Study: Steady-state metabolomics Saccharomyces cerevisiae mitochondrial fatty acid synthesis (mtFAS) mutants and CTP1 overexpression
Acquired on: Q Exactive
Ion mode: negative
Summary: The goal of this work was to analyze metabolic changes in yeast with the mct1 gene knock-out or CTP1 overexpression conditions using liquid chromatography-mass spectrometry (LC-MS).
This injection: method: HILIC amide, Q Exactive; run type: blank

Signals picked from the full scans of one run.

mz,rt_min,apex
119.025,4.79,8.3e6
147.031,4.79,8.2e6
159.031,4.79,7.9e6
196.063,4.79,7.9e6
182.047,4.79,7.8e6
161.047,4.79,7.8e6
158.047,4.79,7.6e6
143.036,4.79,7.5e6
156.057,4.79,7.1e6
106.038,4.82,1.0e7
83.025,4.85,6.9e7
91.030,4.86,2.4e7
107.037,4.87,7.3e7
131.037,4.87,5.2e7
90.010,4.87,1.7e7
105.046,4.87,1.3e7
131.037,4.91,4.7e7
90.010,4.91,2.0e7
155.037,4.91,7.4e6
83.025,4.91,5.9e7
147.031,4.91,8.0e6
83.025,4.95,5.8e7
90.010,4.95,2.3e7
131.037,4.98,3.7e7
83.025,5.00,7.1e7
106.038,5.02,9.0e6
107.037,5.03,8.5e7
131.037,5.08,5.9e7
90.010,5.08,2.5e7
120.021,5.08,7.3e6
107.037,5.12,7.9e7
83.025,5.12,6.0e7
146.036,5.12,1.5e7
106.038,5.12,7.5e6
83.025,5.14,4.8e7
107.037,5.15,8.5e7
131.037,5.15,6.6e7
90.010,5.15,2.5e7
146.036,5.15,1.7e7
184.063,5.15,1.0e7
155.037,5.15,9.2e6
120.021,5.15,7.5e6
172.063,5.15,2.2e7
225.089,5.15,1.1e7
196.063,5.15,8.2e6
159.031,5.15,7.5e6
143.036,5.15,7.1e6
83.025,5.20,5.9e7
106.038,5.20,9.6e6
107.037,5.20,8.0e7
131.037,5.20,6.5e7
90.010,5.20,2.9e7
116.026,5.20,1.6e7
155.037,5.20,1.0e7
120.021,5.20,8.3e6
83.025,5.22,5.4e7
107.037,5.29,9.2e7
83.025,5.29,6.5e7
131.037,5.29,5.7e7
90.010,5.29,2.3e7
172.063,5.29,2.0e7
134.036,5.29,1.8e7
146.036,5.29,1.6e7
92.026,5.29,1.6e7
122.036,5.29,1.4e7
89.015,5.29,1.1e7
149.047,5.29,8.1e6
173.047,5.29,7.9e6
196.063,5.29,7.6e6
120.021,5.29,7.4e6
143.036,5.29,7.2e6
158.047,5.29,7.1e6
159.031,5.29,7.0e6
93.010,5.29,7.2e6
131.037,5.34,6.1e7
172.063,5.34,2.4e7
90.010,5.34,2.2e7
213.089,5.34,1.4e7
225.089,5.34,1.2e7
155.037,5.34,8.5e6
182.047,5.34,7.3e6
211.074,5.34,7.3e6
196.063,5.34,7.3e6
107.037,5.36,9.3e7
146.036,5.36,2.0e7
106.038,5.36,7.7e6
107.037,5.38,6.6e7
83.025,5.38,6.2e7
131.037,5.38,4.8e7
107.045,5.38,3.0e7
91.030,5.38,2.6e7
90.010,5.38,1.8e7
92.026,5.38,1.5e7
116.026,5.38,1.3e7
89.015,5.38,9.9e6
120.021,5.38,7.8e6
143.036,5.38,7.7e6
116.929,5.40,7.3e6
107.037,5.41,6.5e7
90.010,5.41,1.6e7
83.025,5.44,5.7e7
90.010,5.44,1.7e7
107.037,5.46,7.5e7
83.025,5.46,6.2e7
131.037,5.46,5.8e7
107.045,5.46,3.2e7
92.026,5.46,1.7e7
116.026,5.46,1.7e7
146.036,5.46,1.6e7
122.036,5.46,1.5e7
89.015,5.46,1.3e7
155.037,5.46,8.9e6
120.021,5.46,8.4e6
93.010,5.46,8.1e6
143.036,5.46,7.8e6
147.031,5.46,7.3e6
83.025,5.55,5.0e7
83.025,5.58,5.6e7
90.010,5.61,1.9e7
107.037,5.66,7.5e7
131.037,5.66,5.4e7
83.025,5.66,5.4e7
90.010,5.66,2.2e7
172.063,5.66,2.0e7
146.036,5.66,1.7e7
92.026,5.66,1.6e7
173.047,5.66,9.3e6
155.037,5.66,9.2e6
184.063,5.66,9.1e6
196.063,5.66,8.3e6
149.047,5.66,8.2e6
147.031,5.66,7.9e6
143.036,5.66,7.8e6
119.025,5.66,7.7e6
158.047,5.66,7.3e6
171.068,5.70,3.1e7
183.068,5.70,1.2e7
156.057,5.70,1.1e7
237.089,5.70,9.8e6
91.030,5.71,2.8e7
105.046,5.71,1.6e7
150.067,5.71,1.1e7
82.030,5.71,7.2e6
210.078,5.75,9.5e6
89.015,5.75,1.2e7
156.057,5.80,9.3e6
90.010,5.81,1.6e7
131.037,5.82,2.8e7
83.025,5.84,2.7e7
83.025,5.97,1.7e7
132.057,6.00,1.4e7
120.057,6.00,1.3e7
171.068,6.00,1.0e7
131.037,6.00,1.0e7
83.025,6.02,7.4e6
132.057,6.15,1.1e7
120.057,6.15,8.1e6
83.025,6.15,7.3e6
171.068,6.26,1.0e7
91.030,6.34,1.5e7
132.057,6.34,1.5e7
83.025,6.34,1.0e7
105.046,6.34,7.8e6
120.057,6.36,9.4e6
131.037,6.36,7.1e6
217.003,7.55,8.4e6
503.162,12.85,8.7e6
